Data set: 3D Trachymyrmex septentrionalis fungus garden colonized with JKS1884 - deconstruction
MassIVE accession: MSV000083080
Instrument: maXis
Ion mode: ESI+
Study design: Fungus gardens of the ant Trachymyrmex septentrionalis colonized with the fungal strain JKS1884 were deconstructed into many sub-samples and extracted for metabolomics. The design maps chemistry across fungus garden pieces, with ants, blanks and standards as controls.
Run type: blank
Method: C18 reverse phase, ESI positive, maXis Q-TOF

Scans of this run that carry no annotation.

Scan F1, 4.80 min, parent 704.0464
mz:
169.0863,184.0677,340.1840,405.0536,430.8863,459.5342,534.1276,602.0319,603.0427,604.7598,610.7028,618.9152,622.0270,644.0145,645.0121,646.0266,696.9480
Height:
10,6,6,6,6,6,6,13,13,6,6,6,7,100,11,8,6

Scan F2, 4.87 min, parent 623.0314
mz:
269.9361,289.9417,331.9526,351.9597,353.9548,393.9703,395.9676,413.9761,415.9722,455.9868,457.9836,475.9945,477.9889,478.9890,540.0059,541.0085,558.0163,623.0325
Height:
4,6,10,8,3,20,3,13,11,15,6,22,36,4,98,12,31,100

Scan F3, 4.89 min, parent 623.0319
mz:
269.9363,287.9484,289.9436,331.9531,351.9586,353.9554,393.9718,413.9773,415.9714,455.9873,457.9817,475.9935,477.9888,478.9879,540.0058,541.0090,558.0157,623.0327
Height:
5,4,7,14,9,5,21,13,15,19,6,23,42,5,100,13,34,97

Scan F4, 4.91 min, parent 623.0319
mz:
287.9460,289.9431,290.9274,331.9534,333.9480,351.9582,353.9550,393.9713,413.9760,415.9717,455.9876,457.9856,475.9924,477.9888,540.0065,541.0081,558.0167,623.0319
Height:
4,5,4,10,4,10,5,20,13,16,16,8,24,38,99,12,33,100

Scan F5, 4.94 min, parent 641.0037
mz:
120.9725,194.8701,281.1136,283.1010,314.8791,352.1136,393.1224,444.4765,515.2433,519.9788,538.0103,540.0063,559.1205,571.0526,602.0211,603.0199,641.0089
Height:
10,8,7,8,8,10,7,8,8,8,9,16,7,8,100,13,26

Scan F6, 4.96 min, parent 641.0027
mz:
103.9926,211.0732,226.9951,248.9933,375.0140,454.7953,456.0089,477.6726,517.9949,577.2321,579.5633,580.9780,581.9991,601.9596,602.0167,603.0305,621.9708,641.0034
Height:
6,6,6,6,7,6,10,6,14,6,6,11,6,16,100,16,8,24

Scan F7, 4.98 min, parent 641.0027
mz:
213.0791,250.0652,257.0785,433.0081,437.1906,477.9711,517.9969,540.9890,562.0304,582.0001,601.9441,602.0264,603.0482,604.0416,632.0017,641.0056
Height:
4,6,7,4,5,4,6,4,5,7,6,100,9,5,5,17

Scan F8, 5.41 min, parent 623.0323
mz:
287.9485,289.9432,290.9291,331.9544,351.9592,353.9539,393.9719,413.9766,415.9720,455.9861,457.9850,475.9907,477.9887,478.9896,540.0057,541.0071,558.0163,623.0325
Height:
5,6,5,13,9,5,21,15,14,19,6,19,37,4,100,10,30,89

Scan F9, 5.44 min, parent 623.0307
mz:
289.9442,291.9389,331.9537,351.9594,353.9552,373.9662,393.9698,395.9642,413.9769,415.9738,455.9869,457.9830,475.9928,477.9884,540.0057,541.0067,558.0154,623.0306
Height:
8,6,12,10,7,5,25,5,15,13,22,7,26,42,100,12,35,93

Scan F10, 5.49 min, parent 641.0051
mz:
135.1188,198.9496,303.0262,330.8904,409.2076,424.9872,447.1618,478.9620,487.1775,533.9769,538.0008,582.0106,582.0411,602.0227,603.0399,641.0055
Height:
9,12,11,9,11,9,9,12,10,9,9,11,11,100,10,15

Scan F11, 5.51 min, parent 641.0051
mz:
353.1129,400.2065,423.1961,427.8455,429.7671,500.0039,518.0084,538.0208,540.0109,542.0266,582.0201,602.0286,603.0200,641.0133
Height:
11,10,9,10,9,10,13,12,23,12,13,100,15,13

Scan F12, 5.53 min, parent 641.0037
mz:
152.1514,196.9517,276.9927,309.9875,317.1527,325.1365,391.2662,455.9784,491.0179,540.0113,542.0058,582.0119,597.0444,602.0270,603.0062,603.0540,622.0330,641.0088
Height:
15,14,12,14,11,12,12,13,12,23,14,25,11,100,14,25,16,18

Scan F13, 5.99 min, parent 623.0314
mz:
269.9376,289.9422,290.9252,291.9384,331.9539,351.9602,353.9562,393.9696,413.9759,415.9715,455.9877,457.9827,475.9944,477.9901,540.0056,541.0091,558.0153,623.0315
Height:
5,6,5,5,13,8,5,27,19,14,19,7,25,36,100,11,34,84

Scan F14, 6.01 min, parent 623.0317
mz:
287.9488,289.9424,331.9538,351.9598,353.9563,393.9697,395.9655,413.9773,415.9712,455.9868,457.9818,475.9938,477.9895,478.9904,540.0067,541.0070,558.0159,623.0322
Height:
7,6,14,7,5,28,5,16,13,23,8,20,37,6,100,15,33,92

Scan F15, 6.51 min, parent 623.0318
mz:
269.9371,287.9471,289.9442,290.9265,331.9522,351.9590,393.9703,413.9758,415.9729,455.9872,457.9840,475.9955,477.9885,478.9879,540.0057,541.0096,558.0182,623.0332
Height:
5,5,6,5,12,11,24,14,14,21,6,25,45,5,100,15,37,84

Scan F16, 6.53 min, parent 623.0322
mz:
245.9363,287.9479,289.9434,291.9368,331.9539,351.9599,373.9619,393.9703,413.9749,415.9724,455.9879,457.9827,475.9926,477.9897,540.0055,541.0093,558.0171,623.0314
Height:
5,6,8,5,12,10,5,26,15,15,20,7,25,39,100,14,33,85

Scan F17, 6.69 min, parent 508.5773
mz:
151.0399,256.2983,284.3396,287.1478,297.0175,303.7957,314.9885,337.2064,461.2891,508.5802
Height:
6,11,6,6,5,5,7,7,5,100

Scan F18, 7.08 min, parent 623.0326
mz:
287.9453,289.9448,290.9288,331.9539,351.9572,373.9663,393.9701,413.9760,415.9727,455.9876,457.9841,475.9935,477.9900,540.0056,541.0105,558.0160,559.0193,623.0327
Height:
5,5,5,12,6,5,19,14,13,18,6,22,39,100,12,30,5,90

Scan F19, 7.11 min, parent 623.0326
mz:
287.9475,289.9424,331.9530,351.9593,353.9553,373.9630,393.9704,395.9657,413.9765,415.9721,455.9890,457.9842,475.9929,477.9890,540.0065,541.0074,558.0166,623.0320
Height:
5,8,12,10,5,6,30,7,13,17,20,7,24,47,100,12,34,95

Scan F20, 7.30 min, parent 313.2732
mz:
135.0467,207.0360,225.0061,225.0411,226.0429,227.0390,247.0082,248.9858,265.0181,266.9954,268.0002,268.9895,281.0489,283.0302,284.0301,285.0323,299.0603,300.0625
Height:
13,11,10,95,19,20,11,13,33,100,20,18,14,84,42,24,81,19

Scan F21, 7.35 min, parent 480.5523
mz:
95.0507,109.1087,151.1525,227.0351,228.2670,229.2819,256.2961,258.2486,274.0380,279.0173,284.3423,315.1205,352.1570,354.3691,480.5468
Height:
9,10,7,6,6,7,7,5,8,9,9,6,5,7,100

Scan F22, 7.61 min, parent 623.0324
mz:
287.9466,289.9437,290.9260,291.9391,331.9538,351.9579,373.9639,393.9689,413.9761,415.9708,455.9865,457.9809,475.9931,477.9890,540.0057,541.0107,558.0162,623.0320
Height:
6,7,5,6,13,7,5,24,15,14,21,9,22,37,100,9,33,90

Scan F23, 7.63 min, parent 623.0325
mz:
269.9374,289.9427,311.9469,331.9536,351.9602,373.9661,393.9701,413.9744,415.9714,455.9884,475.9927,477.9883,478.9883,540.0060,541.0103,558.0146,620.7101,623.0333
Height:
5,7,5,14,9,5,22,16,15,21,21,37,6,100,11,33,5,79

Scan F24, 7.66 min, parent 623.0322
mz:
287.9464,289.9421,331.9545,351.9590,353.9570,393.9690,395.9662,413.9790,415.9718,455.9870,457.9861,475.9946,477.9888,540.0060,541.0106,558.0174,620.7043,623.0322
Height:
6,9,11,11,6,31,6,16,16,22,6,24,41,100,12,35,6,86

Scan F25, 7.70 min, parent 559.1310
mz:
223.0618,225.0475,226.0423,227.0390,285.0100,287.0080,289.0064,299.0619,300.0628,301.0604,302.0581,304.0219,305.0222,306.0168,355.0740,356.0682,357.0696,559.1313
Height:
4,4,3,7,2,5,2,4,4,4,3,2,3,2,2,2,4,100

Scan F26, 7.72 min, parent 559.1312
mz:
109.1041,219.1737,223.0700,224.0620,225.0413,226.0408,227.0432,229.0190,285.0129,286.0141,287.0092,300.0692,301.0591,302.0598,356.0762,357.0675,358.0710,559.1310
Height:
2,2,5,2,7,5,4,2,2,2,3,7,5,5,2,3,2,100

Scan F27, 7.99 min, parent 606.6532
mz:
107.0832,163.1212,173.1173,183.0110,229.1462,236.1624,241.1537,267.2656,268.2749,323.3302,335.2673,340.3831,352.3911,353.3957,507.3728,591.6525,604.6397,606.6548
Height:
5,4,7,4,4,4,5,7,4,5,4,7,7,5,5,4,8,100

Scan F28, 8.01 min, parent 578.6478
mz:
197.0760,200.9530,229.0120,268.2921,282.2870,284.3556,294.2444,296.3289,299.1073,311.1557,323.3277,324.3690,326.3826,338.3525,352.3599,369.2308,445.3311,576.6420
Height:
23,27,30,42,30,33,23,100,28,30,29,36,77,28,29,23,24,47

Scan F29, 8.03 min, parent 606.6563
mz:
107.0874,121.1007,125.0929,163.0755,177.1406,195.0920,267.2666,298.3015,309.1019,313.2793,323.3269,340.4012,355.3671,508.3679,589.6572,590.6212,604.6586,606.6560
Height:
8,4,4,4,3,4,6,4,6,7,6,4,4,5,4,4,4,100

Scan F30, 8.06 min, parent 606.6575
mz:
95.0869,109.1085,159.1196,173.1169,176.0653,200.9541,206.8936,246.0746,267.2700,268.2984,271.1099,296.3313,300.3271,323.3295,340.3837,352.3909,590.6558,606.6558
Height:
4,3,3,3,4,4,3,3,10,3,3,4,3,9,4,8,5,100

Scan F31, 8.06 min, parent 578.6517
mz:
123.1158,169.0897,184.8869,249.1173,259.1174,265.2482,267.2689,268.2986,285.3327,293.1310,301.1377,340.1492,400.0069,418.9900,576.6553,578.6526
Height:
5,6,7,10,5,6,12,6,5,6,6,6,5,6,8,100

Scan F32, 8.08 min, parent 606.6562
mz:
138.1055,164.1500,214.9635,233.2266,235.1370,250.8988,267.2673,284.3304,296.3307,298.2866,304.1578,323.3314,324.3383,340.3669,352.3888,590.6477,604.6490,606.6541
Height:
3,3,3,3,3,3,8,8,8,4,3,9,4,6,9,5,12,100

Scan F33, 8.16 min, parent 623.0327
mz:
287.9466,289.9407,291.9413,331.9530,351.9597,393.9701,413.9772,415.9747,455.9873,457.9824,475.9932,477.9904,478.9816,540.0065,541.0087,558.0168,620.7057,623.0317
Height:
5,6,7,12,9,25,19,14,21,5,23,40,6,100,11,33,25,79

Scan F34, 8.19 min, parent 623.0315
mz:
287.9472,289.9408,331.9516,351.9611,393.9720,413.9767,415.9764,455.9871,457.9853,475.9921,477.9884,478.9934,540.0056,541.0091,558.0173,559.0208,620.7049,623.0323
Height:
6,9,14,8,23,14,17,19,6,22,39,5,100,13,30,5,21,100

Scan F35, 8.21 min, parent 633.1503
mz:
223.0632,224.0640,225.0427,225.0616,226.0432,227.0419,285.0064,286.0092,287.0070,299.0626,300.0609,301.0607,355.0687,356.0676,357.0671,358.0675,361.0297,633.1500
Height:
6,3,4,4,2,2,3,2,4,5,3,6,5,3,8,4,3,100

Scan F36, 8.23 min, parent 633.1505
mz:
167.0584,223.0668,224.0630,225.0605,285.0095,286.0069,287.0052,299.0658,300.0599,301.0602,302.0557,355.0665,356.0695,357.0674,358.0701,361.0283,373.0870,633.1494
Height:
6,8,3,7,7,4,6,8,6,7,3,5,9,15,4,6,4,100

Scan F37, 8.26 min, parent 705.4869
mz:
95.0890,184.0734,195.1425,212.0176,212.0634,251.1242,322.1313,391.2451,435.2325,447.2375,448.2375,487.2707,557.3447,561.5013,565.3603,578.3784,604.5551,605.5565
Height:
8,100,8,8,7,9,7,7,12,37,15,8,8,8,7,10,8,8

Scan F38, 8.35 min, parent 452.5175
mz:
111.1027,168.0934,179.1436,200.2355,212.2340,228.2670,282.3054,284.3296,285.3511,300.2900,300.3276,301.1234,301.3308,312.3758,326.3748,392.2986,450.4981,452.5174
Height:
1,1,1,3,1,3,1,3,1,1,11,1,2,1,2,1,1,100

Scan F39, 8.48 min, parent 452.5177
mz:
102.0881,111.0800,114.1321,186.8836,197.1209,200.2385,201.1305,201.2442,202.2431,251.1229,257.3011,282.3189,300.3246,301.3196,326.3809,339.3780,410.3310,452.5163
Height:
1,1,1,1,1,3,1,1,1,1,1,1,21,2,1,1,1,100

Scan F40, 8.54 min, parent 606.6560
mz:
97.0909,265.2419,267.2657,268.2791,284.3287,284.8161,296.3249,297.3325,298.3288,323.3313,326.3742,340.3940,352.3928,353.3940,417.2226,590.6494,604.6692,606.6550
Height:
3,2,10,2,5,2,7,3,4,7,3,4,10,3,2,3,7,100

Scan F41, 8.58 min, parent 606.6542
mz:
95.0844,109.1035,159.1023,267.2665,270.3247,282.3099,284.3321,296.3293,298.3516,323.3277,324.3314,340.3914,352.3917,353.3919,590.6089,591.6476,604.6686,606.6556
Height:
2,2,2,12,2,2,2,14,3,11,3,4,11,4,3,2,7,100

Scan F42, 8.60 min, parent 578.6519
mz:
119.0876,159.1165,170.1883,223.0923,267.2628,268.3026,270.3141,282.3228,295.2971,296.3351,300.3327,323.3252,324.3683,326.3806,562.6347,576.6032,576.6434,578.6448
Height:
2,3,3,2,3,3,9,3,3,9,11,2,5,7,3,8,13,100

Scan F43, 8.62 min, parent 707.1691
mz:
223.0664,224.0648,225.0471,226.0434,285.0093,287.0106,299.0642,300.0606,301.0594,355.0690,356.0703,357.0663,358.0685,359.0331,361.0248,373.0926,431.0851,707.1677
Height:
7,4,3,3,5,4,7,5,6,9,6,10,3,4,4,3,3,100

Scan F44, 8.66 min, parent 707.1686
mz:
223.0661,224.0616,225.0565,227.0421,285.0086,287.0057,299.0659,300.0562,301.0636,355.0718,356.0707,357.0652,358.0671,359.0289,360.0343,361.0281,430.0858,707.1696
Height:
10,5,7,4,6,4,7,5,10,9,12,8,4,3,4,8,3,100

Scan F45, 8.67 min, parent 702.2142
mz:
109.0995,167.0542,223.0630,224.0627,225.0438,226.0432,239.0909,285.0102,286.0091,299.0600,355.0690,356.0695,357.0641,359.0293,371.1030,429.0902,601.5104,603.5341
Height:
15,27,61,25,36,15,27,27,14,68,100,22,19,71,27,21,20,26

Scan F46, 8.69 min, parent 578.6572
mz:
109.0998,159.1161,239.2367,267.2705,270.3129,295.3033,296.3351,298.3476,300.3200,301.3300,323.3235,324.3661,326.3789,327.3738,329.3603,562.6350,576.6436,578.6516
Height:
2,2,4,2,4,5,4,4,3,2,3,6,4,3,2,5,15,100

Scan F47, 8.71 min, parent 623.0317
mz:
287.9468,289.9424,329.9575,331.9533,351.9598,393.9694,413.9787,415.9715,455.9863,457.9834,475.9925,477.9890,478.9837,540.0058,541.0083,558.0172,620.7057,623.0316
Height:
5,8,6,14,10,23,15,15,22,6,22,38,5,100,16,35,52,86

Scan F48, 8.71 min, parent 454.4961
mz:
113.0434,144.1726,200.2324,201.2444,266.2591,282.3142,283.3138,284.3291,300.1243,300.3250,301.3274,302.3318,350.3308,452.5194
Height:
2,1,4,1,1,6,2,2,1,100,22,4,1,57

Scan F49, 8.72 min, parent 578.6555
mz:
95.0870,225.0409,267.2679,268.2979,270.3075,282.3173,284.3281,284.8096,295.2987,299.0577,300.3246,324.3638,326.3749,340.3948,354.4178,576.5927,576.6385,578.6523
Height:
3,3,6,6,7,4,3,3,10,3,14,5,5,3,3,3,9,100

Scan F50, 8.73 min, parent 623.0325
mz:
287.9465,289.9419,331.9522,351.9594,353.9538,373.9672,393.9693,413.9766,415.9715,455.9889,457.9830,475.9931,477.9895,540.0061,541.0071,558.0170,620.7069,623.0313
Height:
5,7,12,9,6,6,19,16,15,17,8,21,37,100,11,36,58,100

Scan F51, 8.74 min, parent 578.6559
mz:
239.2368,242.2823,267.2706,268.2940,270.3153,282.3111,296.2923,296.3261,300.3237,323.3205,324.3595,326.3319,326.3702,352.3975,441.2914,562.6257,576.6394,578.6511
Height:
4,4,5,4,10,5,4,5,17,4,9,4,11,9,4,5,14,100

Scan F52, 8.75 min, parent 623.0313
mz:
287.9469,289.9438,331.9515,351.9609,373.9657,393.9704,413.9779,415.9730,455.9863,457.9845,475.9940,477.9892,540.0058,541.0084,558.0170,559.0189,620.7063,623.0331
Height:
5,9,14,10,7,28,16,14,18,7,27,39,100,13,36,5,54,92

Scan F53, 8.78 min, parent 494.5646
mz:
98.9845,99.0463,109.1035,240.2662,242.2971,282.3241,284.3326,296.3317,318.7868,321.1632,328.3612,338.3769,389.2993,415.8003,422.2220,462.3280,492.5496,494.5627
Height:
4,4,4,6,4,3,5,3,4,3,4,4,3,3,3,3,10,100

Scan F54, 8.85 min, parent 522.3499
mz:
183.1831,251.1971,253.0422,254.0438,268.2980,270.3150,271.0505,271.3290,272.2994,282.3121,296.3293,298.3501,309.1093,310.1100,310.3419,365.1691,366.1679,520.5733
Height:
24,25,88,42,77,100,29,52,30,58,90,32,44,66,28,38,35,63

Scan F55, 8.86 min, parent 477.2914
mz:
118.0773,147.1193,148.1193,177.0106,253.0430,253.1042,254.0494,255.0498,271.0162,271.0508,284.3286,304.1003,309.1021,310.1115,327.1119,365.1642,366.1678,475.3769
Height:
2,9,1,1,100,2,11,3,2,12,2,2,41,7,3,16,3,1

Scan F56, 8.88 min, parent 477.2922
mz:
121.0606,155.0205,170.1917,173.0223,177.0137,228.2678,253.0447,254.0464,256.3096,261.1190,307.1104,309.1006,310.1065,327.1187,365.1666,366.1515,376.1216,434.9944
Height:
6,7,7,8,9,10,100,27,7,6,10,29,16,11,28,7,6,6

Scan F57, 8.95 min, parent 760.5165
mz:
123.1181,133.1037,135.1162,155.0073,184.0736,185.0807,239.2387,265.2446,313.2835,326.2635,339.2872,355.0701,393.2293,498.3804,575.5056,576.5168,577.5137,578.5198
Height:
5,4,5,5,100,5,10,7,6,6,5,6,5,8,42,16,24,9

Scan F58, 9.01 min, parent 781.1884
mz:
223.0629,224.0644,225.0451,285.0091,299.0621,300.0609,301.0592,355.0686,356.0694,357.0676,358.0667,359.0277,360.0282,361.0248,371.1009,372.0996,373.0949,781.1875
Height:
5,2,3,2,7,5,4,10,8,8,3,5,3,4,2,2,3,100

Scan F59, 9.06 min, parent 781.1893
mz:
184.0716,208.0025,223.0622,224.0589,285.0058,299.0655,300.0631,301.0613,355.0677,356.0674,357.0746,358.0652,359.0316,360.0292,371.1009,431.0983,467.3735,781.1885
Height:
95,26,8,8,6,9,13,9,13,12,10,12,8,8,6,6,7,100

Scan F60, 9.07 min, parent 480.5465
mz:
142.1595,165.9196,168.0540,225.2381,226.2165,228.2684,253.0395,254.2798,256.2997,282.2775,283.2836,284.3305,299.2434,299.2998,328.3429,343.2167,478.5332,480.5478
Height:
1,2,2,1,11,1,2,1,4,9,1,2,1,1,1,1,3,100

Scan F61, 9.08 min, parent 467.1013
mz:
109.1010,110.0987,150.0532,193.0457,204.9828,226.0419,236.8927,282.3161,293.1673,300.0669,339.3731,356.3874,361.0235,419.2834,450.2531,464.5162,465.5230,467.0999
Height:
2,2,1,1,2,1,1,2,2,2,1,3,1,1,2,2,3,100

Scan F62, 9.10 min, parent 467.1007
mz:
109.0916,123.1206,126.1291,167.1409,212.2387,269.2546,356.3838,412.3188,464.3392,464.5147,465.5270,467.1070
Height:
26,29,27,23,22,25,22,22,29,46,28,100

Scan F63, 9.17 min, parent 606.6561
mz:
267.2647,282.2773,282.3103,284.3309,294.3120,296.3289,298.3240,300.3201,323.3298,327.3484,352.3881,356.3823,433.3077,590.6234,590.6649,591.6644,604.6520,606.6556
Height:
12,2,3,2,3,13,2,5,5,2,6,8,5,4,3,2,5,100

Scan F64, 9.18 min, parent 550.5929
mz:
127.1170,151.1461,224.2043,225.2279,267.2317,267.2685,268.2743,271.3212,282.3154,284.3314,296.3297,297.3335,298.3075,300.3216,356.3829,534.5970,547.5999,548.6127
Height:
11,10,10,16,13,93,14,11,19,63,100,19,12,24,42,30,10,20

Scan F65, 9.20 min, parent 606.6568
mz:
265.2464,267.2708,282.3110,284.3274,296.3327,297.3260,323.3352,324.3321,326.3850,338.3755,340.3904,352.3926,353.3816,395.4364,590.6564,591.6638,604.6470,606.6559
Height:
3,8,5,5,11,3,7,4,3,3,3,11,3,2,4,4,9,100

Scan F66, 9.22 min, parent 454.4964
mz:
142.1589,171.0098,187.0350,188.0460,188.0740,253.1371,277.1472,282.3100,300.3246,301.2624,301.3323,302.3248,338.3739,339.3849,340.3936,401.4171,452.5163
Height:
3,1,2,2,1,1,2,3,100,1,17,2,3,4,3,1,22

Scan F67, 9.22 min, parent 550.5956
mz:
152.1488,207.2122,228.2592,267.2705,270.3075,282.3183,284.3327,296.3299,297.3372,298.3120,300.3265,312.3641,356.3844,534.5868,535.6022,548.6013,548.6406,550.5934
Height:
3,3,3,31,4,3,10,47,5,4,7,6,9,8,3,11,6,100

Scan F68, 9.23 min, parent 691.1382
mz:
223.0620,224.0669,225.0470,226.0444,227.0429,285.0103,299.0627,300.0635,301.0598,302.0585,355.0650,356.0663,357.0709,360.0256,373.0992,374.0816,431.0967,691.1385
Height:
4,2,4,2,2,3,7,6,7,2,4,5,5,2,2,2,2,100

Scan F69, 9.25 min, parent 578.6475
mz:
95.0902,268.2934,270.3100,271.3102,282.3199,284.3297,296.3337,297.3282,300.3257,301.3284,312.3281,312.3535,323.3250,326.3433,329.3476,352.3979,576.6452,578.6484
Height:
3,2,4,2,2,3,4,3,16,2,2,3,3,3,2,4,10,100

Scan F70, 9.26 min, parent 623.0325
mz:
287.9471,289.9433,300.2904,329.9595,331.9529,333.9489,351.9585,393.9693,413.9770,415.9708,455.9821,475.9954,477.9881,540.0062,541.0026,558.0161,620.7075,623.0324
Height:
5,9,6,6,9,8,7,23,18,17,27,25,44,94,11,26,100,86

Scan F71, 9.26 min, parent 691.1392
mz:
223.0673,225.0444,227.0412,270.2776,285.0139,287.0076,299.0640,300.0605,301.0600,355.0712,357.0650,358.0718,361.0195,383.2439,405.2269,577.5222,689.4960,691.1371
Height:
7,6,4,4,5,4,6,7,6,6,5,4,3,3,4,4,16,100

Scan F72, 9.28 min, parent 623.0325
mz:
269.9381,289.9435,329.9590,331.9533,351.9630,353.9547,393.9706,395.9668,413.9790,415.9721,455.9894,475.9944,477.9879,540.0066,541.0114,558.0175,620.7073,623.0323
Height:
5,6,4,10,7,4,22,5,13,12,12,15,30,81,10,28,100,79

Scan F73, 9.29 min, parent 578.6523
mz:
239.2339,267.2671,268.2762,270.3142,284.3274,296.3322,298.3101,300.3269,301.3324,324.2863,324.3594,326.3848,327.3687,340.3982,341.4041,562.6233,576.6412,578.6447
Height:
5,9,4,4,6,6,2,29,3,2,6,4,3,3,3,4,15,100

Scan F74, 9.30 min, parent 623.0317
mz:
282.2777,289.9423,331.9536,351.9620,353.9618,371.9672,393.9677,413.9758,415.9716,455.9862,457.9832,475.9956,477.9889,540.0046,541.0079,558.0156,620.7039,623.0296
Height:
5,6,9,7,5,5,21,13,14,21,5,17,31,73,10,26,100,61
